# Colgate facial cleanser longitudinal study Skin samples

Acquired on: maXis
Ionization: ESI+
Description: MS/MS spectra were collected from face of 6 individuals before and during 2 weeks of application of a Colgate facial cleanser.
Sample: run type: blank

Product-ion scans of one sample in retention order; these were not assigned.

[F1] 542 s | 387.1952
peak_mz|Relative %
387.200|100
255.111|14
385.291|14
385.235|14
188.124|13
205.130|13
385.338|12
116.033|10
239.126|7
295.217|6

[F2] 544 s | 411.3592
peak_mz|Relative %
411.357|100
115.080|24
409.342|23
101.057|22
393.352|21
240.880|19
347.287|19
235.139|17
159.117|17
121.105|15
177.095|13
395.358|11
368.352|8

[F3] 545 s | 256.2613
peak_mz|Relative %
256.260|100
97.102|20
215.894|14
116.104|6

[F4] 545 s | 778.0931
peak_mz|Relative %
693.995|100
371.103|76
736.036|66
117.089|56
359.030|41
778.104|35
285.009|34
775.582|33
253.156|25
261.173|25
175.130|25
298.086|24
87.043|24
155.108|24

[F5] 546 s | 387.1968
peak_mz|Relative %
387.200|100
385.256|45
385.286|41
123.083|36
235.142|31
385.203|28
250.115|18
255.102|12
367.319|12
303.143|9
327.213|8

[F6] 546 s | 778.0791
peak_mz|Relative %
736.042|100
694.002|82
694.993|49
87.041|46
775.514|38
371.103|35
505.097|34
181.097|33
317.102|33
283.165|33
171.112|32
372.102|31
359.202|30
360.020|30

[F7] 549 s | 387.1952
peak_mz|Relative %
387.191|100
385.248|67
99.042|38
289.228|33
341.187|30
385.286|29
249.165|27
327.184|22
239.077|22
118.119|18
385.181|18
327.220|13
166.085|9

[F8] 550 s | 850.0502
peak_mz|Relative %
807.999|100
850.047|43
809.024|20
117.092|9
675.970|8
563.990|7
175.133|7
320.248|7
236.971|6
847.592|6
320.917|6
157.124|6
185.141|5
291.146|5

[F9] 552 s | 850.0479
peak_mz|Relative %
808.000|100
850.051|38
809.003|30
543.963|12
675.987|11
117.093|10
175.127|9
299.923|7
127.114|7
223.950|6
417.351|5
317.935|5
133.082|5
258.163|5

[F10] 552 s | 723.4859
peak_mz|Relative %
663.452|100
495.264|66
664.455|49
551.330|38
327.079|33
383.138|30
439.200|26
607.391|23
496.273|18
665.456|15
608.402|10
384.144|10
685.434|9
552.338|9

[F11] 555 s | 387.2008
peak_mz|Relative %
385.289|100
109.061|43
299.066|34
327.020|32
385.194|29
310.204|28
137.060|26
340.340|23
307.335|22
291.160|19
385.259|11

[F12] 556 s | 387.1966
peak_mz|Relative %
387.198|100
385.263|30
291.199|20
368.234|16
311.226|15
122.056|12
171.098|12
327.006|10
338.343|9

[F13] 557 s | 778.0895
peak_mz|Relative %
736.037|100
693.994|81
255.233|63
269.247|60
694.999|55
663.445|49
283.266|42
245.122|30
216.171|27
525.355|26
775.594|25
561.960|25
111.114|24
776.574|24

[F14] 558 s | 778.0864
peak_mz|Relative %
693.988|100
778.083|69
736.046|38
255.225|32
663.448|31
245.005|27
87.042|25
423.359|25
243.147|25
695.019|23
117.092|22
283.251|22
315.942|22
541.950|21

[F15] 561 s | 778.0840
peak_mz|Relative %
778.090|100
693.985|94
283.266|72
736.043|59
227.197|53
695.031|41
254.171|33
115.080|31
379.412|31
453.317|29
772.603|29
333.224|27
225.126|27
561.966|27

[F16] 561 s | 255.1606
peak_mz|Relative %
183.092|100
255.162|59
138.134|58
179.104|16

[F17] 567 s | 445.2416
peak_mz|Relative %
445.244|100
443.329|40
139.153|25
149.022|24
179.058|23
443.296|18
357.143|18
263.132|13
199.116|11
360.046|11
443.132|11
125.131|7
109.098|4

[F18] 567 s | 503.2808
peak_mz|Relative %
503.281|100
373.275|29
265.189|23
296.237|21
171.102|20
359.052|19
382.264|17
399.246|16
203.178|14
415.205|13
501.320|11
108.081|5

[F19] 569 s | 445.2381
peak_mz|Relative %
445.244|100
443.335|20
173.081|20
99.081|18
128.025|16
99.042|15
341.193|14
427.278|12
169.084|12
352.148|12
223.067|11
252.165|10
387.178|9
279.235|8

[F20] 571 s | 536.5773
peak_mz|Relative %
536.574|100
282.279|48
299.305|22
283.286|18
254.059|12
211.150|11
274.808|11
489.815|11
356.062|10
239.163|10
284.287|10
421.319|10
427.806|9
364.169|9

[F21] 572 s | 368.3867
peak_mz|Relative %
368.384|100
197.160|10
277.219|6
212.175|5
293.103|5
237.107|4
326.299|4
303.275|4
213.154|4
157.070|3
366.134|3
255.119|3

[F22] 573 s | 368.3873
peak_mz|Relative %
368.390|100
311.149|16
333.223|15
95.068|14
299.278|14
247.242|10
366.137|10
350.961|9
186.181|8
349.203|8
88.048|6

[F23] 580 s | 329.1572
peak_mz|Relative %
329.160|100
193.129|27
269.136|25
101.062|24
113.056|22
98.984|19
270.288|18
311.156|16
269.166|16
327.167|10
286.143|9
309.171|8

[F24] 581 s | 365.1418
peak_mz|Relative %
365.145|100
87.043|48
345.225|35
149.017|24
121.099|22
204.134|21
363.214|16
307.171|8

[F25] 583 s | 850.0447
peak_mz|Relative %
808.007|100
850.051|38
808.999|25
675.971|10
233.175|6
115.117|6
257.961|6
564.975|6
117.088|6
350.982|6
232.185|6
283.253|6
677.018|5
655.979|5

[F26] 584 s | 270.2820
peak_mz|Relative %
147.083|100
205.193|95
95.052|85
123.083|81
137.132|67
85.063|64
177.093|64
123.040|60
207.215|56
253.229|47
237.143|45
252.306|26

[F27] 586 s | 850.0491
peak_mz|Relative %
808.006|100
850.048|62
808.998|19
675.988|12
543.963|9
227.923|7
359.952|7
451.970|6
256.975|6
676.994|6
255.229|5
431.939|5
299.937|5
319.951|5

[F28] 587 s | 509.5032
peak_mz|Relative %
254.250|100
282.278|63
87.045|26
281.290|24
465.277|23
133.091|21
373.191|21
226.221|21
94.081|20
239.192|19
345.255|18
437.256|18
507.407|16
239.143|15

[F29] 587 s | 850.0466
peak_mz|Relative %
807.998|100
850.042|50
809.010|30
299.927|10
675.984|8
543.971|7
451.946|7
319.926|6
155.981|6
237.972|6
267.007|6
696.029|5
408.318|5
563.975|5

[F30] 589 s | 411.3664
peak_mz|Relative %
411.362|100
221.116|18
297.180|13
164.070|12
351.213|11
149.136|11
285.260|11
393.297|11
307.144|10
270.188|9
195.096|8
393.356|3
